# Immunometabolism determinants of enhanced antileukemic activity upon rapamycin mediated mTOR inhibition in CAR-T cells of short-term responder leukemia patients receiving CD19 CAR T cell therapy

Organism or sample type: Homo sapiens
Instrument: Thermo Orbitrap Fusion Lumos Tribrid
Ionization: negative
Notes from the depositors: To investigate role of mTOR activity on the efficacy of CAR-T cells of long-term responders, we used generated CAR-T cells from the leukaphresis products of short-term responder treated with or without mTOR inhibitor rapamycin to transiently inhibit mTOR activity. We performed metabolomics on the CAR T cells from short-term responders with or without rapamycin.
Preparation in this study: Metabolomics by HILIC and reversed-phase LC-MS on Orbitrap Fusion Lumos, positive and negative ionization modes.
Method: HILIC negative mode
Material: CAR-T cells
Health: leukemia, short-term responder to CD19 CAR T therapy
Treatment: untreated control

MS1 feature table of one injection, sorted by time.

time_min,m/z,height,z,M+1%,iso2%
6.45,255.9681,3.3e5,1,12,-
6.45,730.5404,6.6e4,-,-,-
6.45,225.1497,4.8e4,-,-,-
6.46,219.0874,6.0e4,-,-,-
6.46,389.2911,4.6e4,-,-,-
6.46,160.9356,2.7e5,-,-,-
6.46,114.9206,4.6e4,-,-,-
6.47,134.8947,1.3e5,-,-,-
6.47,136.8917,4.6e4,-,-,-
6.49,122.9806,5.9e4,-,-,-
6.49,311.2230,4.3e4,-,-,-
6.50,251.0786,4.7e4,-,-,-
6.52,158.9467,4.6e4,-,-,-
6.53,171.9864,7.4e4,-,-,-
6.53,111.0313,6.5e4,-,-,-
6.54,116.9338,9.6e4,-,-,-
6.56,197.0068,6.4e4,-,-,-
6.57,717.5281,2.7e5,-,-,-
6.57,201.1132,1.0e5,-,-,-
6.57,212.0023,7.7e4,-,-,-
6.57,715.5123,6.8e4,-,-,-
6.59,89.0130,5.1e4,-,-,-
6.60,144.9674,4.2e4,-,-,-
6.61,87.0118,7.1e4,-,-,-
6.62,265.0566,1.7e5,-,-,-
6.62,310.2024,7.8e4,-,-,-
6.62,122.9801,5.5e4,-,-,-
6.65,103.0401,4.2e5,-,-,-
6.66,169.0118,1.8e5,-,-,-
6.66,714.5092,1.5e5,-,-,-
6.66,351.2205,5.8e4,-,-,-
6.66,126.9050,5.0e4,-,-,-
6.66,94.9950,4.7e4,-,-,-
6.68,222.0772,4.3e4,-,-,-
6.69,356.1717,8.4e4,-,-,-
6.69,718.5321,7.0e4,-,-,-
6.69,325.1663,5.2e4,-,-,-
6.70,114.9206,4.9e4,-,-,-
6.71,236.0964,8.3e4,-,-,-
6.71,158.9464,4.4e4,-,-,-
6.73,260.9967,4.5e4,-,-,-
6.74,341.1795,5.0e4,-,-,-
6.75,215.0020,1.4e5,-,-,-
6.75,288.0095,7.7e4,-,-,-
6.77,216.8537,4.2e4,-,-,-
6.79,277.1446,4.6e4,-,-,-
6.80,198.9543,4.7e4,-,-,-
6.80,112.0041,4.6e4,-,-,-
6.82,242.9948,6.6e4,-,-,-
6.82,112.9897,1.1e5,-,-,-
6.83,688.4934,1.2e5,1,45,-
6.83,471.2237,4.5e4,-,-,-
6.85,180.0379,4.2e4,-,-,-
6.85,220.1469,1.9e5,-,-,-
6.85,340.2033,1.4e5,-,-,-
6.85,285.8879,6.2e4,-,-,-
6.85,405.2681,5.1e4,-,-,-
6.85,255.0875,4.6e4,-,-,-
6.85,116.9237,4.5e4,-,-,-
6.85,381.3740,4.2e4,-,-,-
6.86,209.0455,2.1e5,-,-,-
6.86,352.2131,1.8e5,-,-,-
6.86,237.1088,1.1e5,-,-,-
6.86,222.9010,4.6e4,-,-,-
6.86,166.0145,4.4e4,-,-,-
6.87,121.0295,4.4e5,-,-,-
6.87,110.0248,9.1e4,-,-,-
6.87,139.0149,6.7e4,-,-,-
6.87,327.1637,4.6e4,-,-,-
6.87,74.0328,4.5e4,-,-,-
6.88,116.9339,1.0e5,-,-,-
6.88,207.9533,5.1e4,-,-,-
6.88,114.9206,4.7e4,-,-,-
6.89,485.0004,6.3e4,-,-,-
6.89,337.3114,4.8e4,-,-,-
6.89,295.0854,4.7e4,-,-,-
6.89,452.4112,4.5e4,-,-,-
6.90,112.9901,9.6e4,-,-,-
6.90,323.9612,7.8e4,-,-,-
6.90,116.9725,6.9e4,-,-,-
6.90,283.1917,4.8e4,-,-,-
6.91,87.0114,6.6e4,-,-,-
6.91,341.2698,5.8e4,-,-,-
6.91,690.5078,5.8e4,-,-,-
6.91,121.0139,5.2e4,-,-,-
6.92,241.9963,1.3e5,-,-,-
6.92,133.0506,5.5e4,-,-,-
6.94,196.9944,1.8e5,-,-,-
6.94,337.2364,8.9e4,-,-,-
6.94,256.9610,8.2e4,-,-,-
6.94,213.0768,5.1e4,-,-,-
6.94,283.2460,4.7e4,-,-,-
6.94,214.1449,4.5e4,-,-,-
6.94,270.2156,4.4e4,-,-,-
6.95,260.0710,4.8e5,-,-,-
6.95,213.0171,2.6e5,-,-,-
6.95,375.1791,1.1e5,-,-,-
6.95,268.1303,8.4e4,-,-,-
6.95,197.0932,7.7e4,-,-,-
6.95,254.9610,5.3e4,-,-,-
6.95,317.1607,5.0e4,-,-,-
6.95,345.9999,4.9e4,-,-,-
6.95,129.0306,4.7e4,-,-,-
6.95,378.1537,4.3e4,-,-,-
6.96,129.0193,3.2e5,-,-,-
6.96,265.0749,2.2e5,-,-,-
6.96,267.0905,1.9e5,-,-,-
6.96,365.2674,1.4e5,1,25,-
6.96,351.1119,4.8e4,-,-,-
6.96,217.0119,4.4e4,-,-,-
6.96,214.8326,4.3e4,-,-,-
6.96,293.1954,4.3e4,-,-,-
6.96,245.8450,4.6e4,-,-,-
6.98,111.0088,9.3e4,-,-,-
6.98,96.0091,4.9e4,-,-,-
6.99,132.9294,4.8e4,-,-,-
7.01,142.0203,9.7e4,-,-,-
7.01,223.0823,6.7e4,-,-,-
7.02,171.0775,1.6e5,-,-,-
7.03,285.9790,1.0e5,-,-,-
7.04,242.1035,7.4e4,-,-,-
7.04,112.0034,4.7e4,-,-,-
7.04,257.1031,4.4e4,-,-,-
7.05,180.0417,5.5e4,-,-,-
7.05,305.9869,5.1e4,-,-,-
7.07,157.0619,3.7e5,1,9,-
7.07,215.0145,1.9e5,-,-,-
7.07,156.9909,1.5e5,-,-,-
7.07,762.5863,1.3e5,-,-,-
7.07,109.0408,1.3e5,-,-,-
7.07,261.0745,5.2e4,-,-,-
7.08,177.0405,3.4e5,-,-,-
7.08,288.0095,6.4e4,-,-,-
7.08,87.0114,6.0e4,-,-,-
7.08,143.0462,5.5e4,-,-,-
7.08,237.0617,7.9e4,-,-,-
7.09,116.9342,1.3e5,-,-,-
7.09,162.0421,7.2e4,-,-,-
7.10,114.9363,2.7e5,-,-,-
7.10,112.9917,7.0e4,-,-,-
7.10,236.0964,4.9e4,-,-,-
7.16,97.0295,6.9e4,-,-,-
7.17,94.9807,5.5e5,-,-,-
7.20,120.0166,7.6e4,-,-,-
7.21,99.0088,5.3e5,-,-,-
7.21,761.5830,3.1e5,-,-,-
7.21,763.5932,6.2e4,-,-,-
7.21,764.5572,4.4e4,-,-,-
7.22,159.0299,4.8e5,1,8,-
7.22,221.0307,7.6e4,-,-,-
7.22,95.0139,4.5e4,-,-,-
7.25,116.9342,9.2e4,-,-,-
7.27,112.9895,6.4e4,-,-,-
7.28,71.0138,8.1e4,-,-,-
7.28,288.0097,4.3e4,-,-,-
7.29,241.9682,4.9e4,-,-,-
7.30,244.9653,2.8e5,-,-,-
7.30,240.0362,1.6e5,-,-,-
7.30,232.9755,9.4e4,-,-,-
7.30,203.0230,4.3e4,-,-,-
7.31,291.9887,5.1e5,1,11,-
7.31,242.9665,4.5e5,-,-,-
7.31,276.9364,1.4e5,-,-,-
7.31,278.9333,9.5e4,-,-,-
7.31,291.0334,8.4e4,-,-,-
7.31,202.0264,7.0e4,-,-,-
7.31,235.9735,5.8e4,-,-,-
7.31,226.9785,5.5e4,-,-,-
7.31,236.9923,4.3e4,-,-,-
7.32,223.9543,2.3e5,-,-,-
7.32,225.9512,1.2e5,-,-,-
7.33,227.9501,9.6e4,-,-,-
7.34,238.9689,6.7e4,-,-,-
7.34,399.8892,4.2e4,-,-,-
7.35,239.9702,1.3e5,-,-,-
7.35,231.9785,9.9e4,-,-,-
7.35,280.9322,6.1e4,-,-,-
7.35,267.9344,5.8e4,-,-,-
7.35,220.9960,5.0e4,-,-,-
7.35,236.0778,4.5e4,-,-,-
7.35,201.0255,2.6e5,-,-,-
7.35,112.9903,5.4e4,-,-,-
7.36,112.0040,4.3e4,-,-,-
7.37,218.0064,1.5e5,1,22,-
7.37,243.9681,7.1e4,-,-,-
7.39,218.9221,4.5e4,-,-,-
7.40,201.8478,7.0e4,-,-,-
7.41,197.8522,2.8e5,-,-,-
7.41,195.8552,2.5e5,-,-,-
7.41,170.8333,2.2e5,-,-,-
7.41,199.8499,1.4e5,-,-,-
7.41,172.8305,1.2e5,-,-,-
7.41,237.9502,1.0e5,-,-,-
7.41,175.9812,5.0e4,-,-,-
7.43,222.8742,5.1e4,-,-,-
7.43,161.9136,1.2e5,-,-,-
7.45,192.9586,6.6e4,-,-,-
7.45,224.8712,4.2e4,-,-,-
7.49,243.8994,2.4e5,-,-,-
7.49,217.9604,1.6e5,-,-,-
